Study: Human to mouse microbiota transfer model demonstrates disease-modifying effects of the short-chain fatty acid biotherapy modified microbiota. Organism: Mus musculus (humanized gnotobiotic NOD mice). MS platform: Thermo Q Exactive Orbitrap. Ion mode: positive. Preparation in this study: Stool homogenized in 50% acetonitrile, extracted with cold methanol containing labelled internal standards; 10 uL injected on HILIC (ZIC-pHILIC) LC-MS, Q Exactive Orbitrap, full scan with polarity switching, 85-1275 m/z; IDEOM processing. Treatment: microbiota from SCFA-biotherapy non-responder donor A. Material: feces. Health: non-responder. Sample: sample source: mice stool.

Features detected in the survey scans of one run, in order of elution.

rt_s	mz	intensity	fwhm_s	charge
160	141.114	1.3e6	106	1
183	884.545	1.3e6	18	1
186	592.496	2.9e6	23	1
186	740.517	1.2e6	25	-
188	610.506	2.3e6	25	1
189	577.483	1.7e6	33	-
189	739.502	1.6e6	22	-
190	594.512	2.2e6	23	-
190	575.468	1.1e6	29	-
191	610.185	1.6e6	12	1
191	664.454	1.6e6	14	1
191	624.483	1.2e6	29	-
192	536.167	2.7e6	14	1
192	650.540	1.2e6	16	-
193	612.521	2.9e6	26	1
193	636.557	2.6e6	20	1
193	730.619	9.5e5	17	1
194	573.452	1.0e6	32	1
194	628.515	1.0e6	23	1
194	444.421	9.5e5	12	-
194	634.542	4.8e6	19	1
194	608.466	3.7e6	18	1
194	663.454	3.7e6	15	-
194	632.528	2.3e6	15	1
194	480.406	1.9e6	30	1
194	473.400	1.8e6	16	1
194	554.352	1.2e6	20	1
195	586.508	1.5e6	31	1
195	460.416	1.3e6	14	-
195	668.550	1.0e6	24	-
196	595.492	2.0e6	23	-
196	796.597	1.1e6	16	1
196	684.545	9.7e5	24	-
197	760.585	2.2e6	24	1
197	476.411	1.4e6	43	-
198	413.379	4.1e6	32	1
198	758.570	3.2e6	28	1
198	782.570	2.3e6	19	1
198	447.382	1.3e6	24	-
198	806.569	1.3e6	17	1
198	497.325	1.3e6	19	-
198	464.412	1.1e6	30	-
199	165.091	1.9e6	35	-
199	399.363	1.6e6	24	-
199	425.378	1.6e6	16	1
199	313.274	1.3e6	56	-
199	977.555	1.3e6	39	-
199	450.395	1.0e6	20	-
199	395.332	9.8e5	18	-
200	385.348	3.6e6	39	1
200	151.076	1.9e6	22	-
201	784.586	1.6e6	18	1
201	391.284	1.5e6	28	-
201	786.600	9.6e5	24	-
202	466.390	4.7e6	21	1
202	736.590	4.6e6	20	1
202	411.363	3.4e6	29	-
202	535.272	3.4e6	43	-
202	459.348	3.1e6	41	-
202	443.353	2.8e6	42	-
202	383.332	2.0e6	44	-
202	415.358	1.9e6	28	-
202	423.328	1.5e6	25	-
202	602.500	1.4e6	22	-
202	487.306	1.2e6	17	-
203	495.309	3.5e6	27	1
203	431.353	3.2e6	24	1
203	422.328	3.2e6	19	-
203	732.560	2.8e6	17	-
203	338.342	2.5e6	26	-
203	401.343	2.5e6	61	1
203	396.312	2.4e6	71	-
203	339.290	2.3e6	24	-
203	460.347	1.7e6	24	-
203	452.374	1.7e6	50	-
203	344.261	1.4e6	26	-
203	417.337	1.3e6	41	-
203	447.348	1.3e6	35	1
203	958.648	1.3e6	26	-
203	328.235	1.1e6	8	-
203	435.348	1.0e6	26	-
204	403.285	3.2e6	37	1
204	461.364	3.2e6	38	-
204	626.500	1.4e6	20	-
204	493.353	1.3e6	60	-
204	364.286	1.3e6	23	-
204	513.320	1.1e6	9	-
204	449.364	1.1e6	30	-
204	93.077	9.7e5	21	-
204	247.082	9.7e5	24	-
204	264.241	3.1e6	25	-
204	485.288	2.3e6	24	1
204	536.275	1.5e6	59	-
204	441.302	1.3e6	43	-
205	946.529	3.1e6	26	-
205	733.571	2.4e6	17	-
205	475.343	1.9e6	30	-
205	462.364	1.7e6	23	-
205	477.359	1.7e6	31	-
205	480.376	1.6e6	44	-
205	413.343	1.5e6	32	-
205	522.260	1.4e6	19	-
205	912.533	1.4e6	24	-
205	493.294	1.3e6	27	-
205	347.260	1.2e6	36	-
206	511.305	2.5e6	25	1
206	379.285	1.5e6	22	-
206	467.277	1.2e6	21	-
206	854.500	1.1e6	23	-
206	191.107	1.0e6	49	-
207	283.264	4.8e6	18	-
207	327.233	4.4e6	23	-
207	245.227	3.7e6	26	-
207	362.270	3.7e6	19	-
207	471.273	2.4e6	29	1
207	344.243	2.0e6	33	-
207	329.250	1.9e6	33	-
207	573.403	1.9e6	27	1
207	265.254	1.6e6	25	-
207	282.252	1.6e6	23	-
207	429.339	1.0e6	41	-
207	439.322	1.0e6	41	-
207	496.370	1.0e6	51	-
207	311.238	9.9e5	25	-
208	394.293	5.0e6	65	1
208	537.287	4.5e6	51	-
208	479.374	4.1e6	45	-
208	335.259	2.3e6	24	-
208	375.252	2.3e6	28	-
208	608.472	2.2e6	14	-
208	343.228	2.2e6	35	-
208	436.307	1.9e6	32	-
208	947.532	1.9e6	30	-
208	303.233	1.7e6	23	-
208	319.227	1.6e6	51	-
208	399.327	1.4e6	76	-
208	392.281	1.2e6	20	-
208	680.525	1.2e6	10	-
208	463.344	1.0e6	26	-
208	163.149	9.9e5	33	-
209	378.267	2.6e6	33	-
209	455.280	1.9e6	22	-
209	469.294	1.7e6	26	-
209	551.266	1.7e6	14	-
209	301.216	1.7e6	33	-
209	437.307	1.0e6	38	-
210	389.309	1.9e6	33	-
210	411.327	1.3e6	70	-
210	387.252	1.3e6	14	-
210	524.363	1.1e6	8	-
210	419.243	1.1e6	26	-
211	870.522	2.3e6	62	-
211	352.257	2.2e6	42	-
211	199.170	2.1e6	53	-
211	401.269	1.5e6	33	-
211	455.317	1.4e6	33	-
211	508.367	1.4e6	66	-
211	251.201	1.2e6	42	-
211	524.278	1.2e6	21	-
211	570.339	1.1e6	21	-
211	370.269	1.0e6	18	-
211	336.255	9.5e5	11	-
212	318.301	4.2e6	17	-
212	284.296	2.4e6	71	-
212	271.228	2.2e6	14	-
212	525.309	2.0e6	24	-
212	526.313	2.0e6	23	-
212	294.215	1.7e6	23	-
212	696.311	1.6e6	56	-
212	380.281	1.4e6	25	-
212	259.206	1.4e6	18	-
212	405.302	1.3e6	44	-
212	397.313	1.2e6	36	-
212	363.253	1.1e6	54	-
212	389.269	1.0e6	23	-
212	393.315	1.0e6	43	-
213	305.249	2.3e6	62	-
213	325.238	2.1e6	24	-
213	853.494	2.1e6	28	-
213	300.262	1.9e6	17	-
213	296.258	1.8e6	17	-
213	288.254	1.7e6	20	-
213	345.244	1.6e6	48	-
213	415.212	3.9e6	56	1
213	569.335	2.9e6	30	-
213	495.369	1.8e6	38	-
213	559.387	1.3e6	24	-
213	445.334	1.3e6	8	-
213	431.315	1.2e6	33	-
213	871.525	1.2e6	65	-
213	614.308	1.2e6	24	-
213	506.286	1.2e6	14	-
213	542.407	1.1e6	37	-
213	478.357	1.1e6	58	-
213	491.335	1.1e6	33	-
214	311.222	3.8e6	53	1
214	386.291	2.7e6	31	1
214	579.319	1.8e6	25	-
214	441.338	1.6e6	45	-
214	325.294	1.5e6	30	-
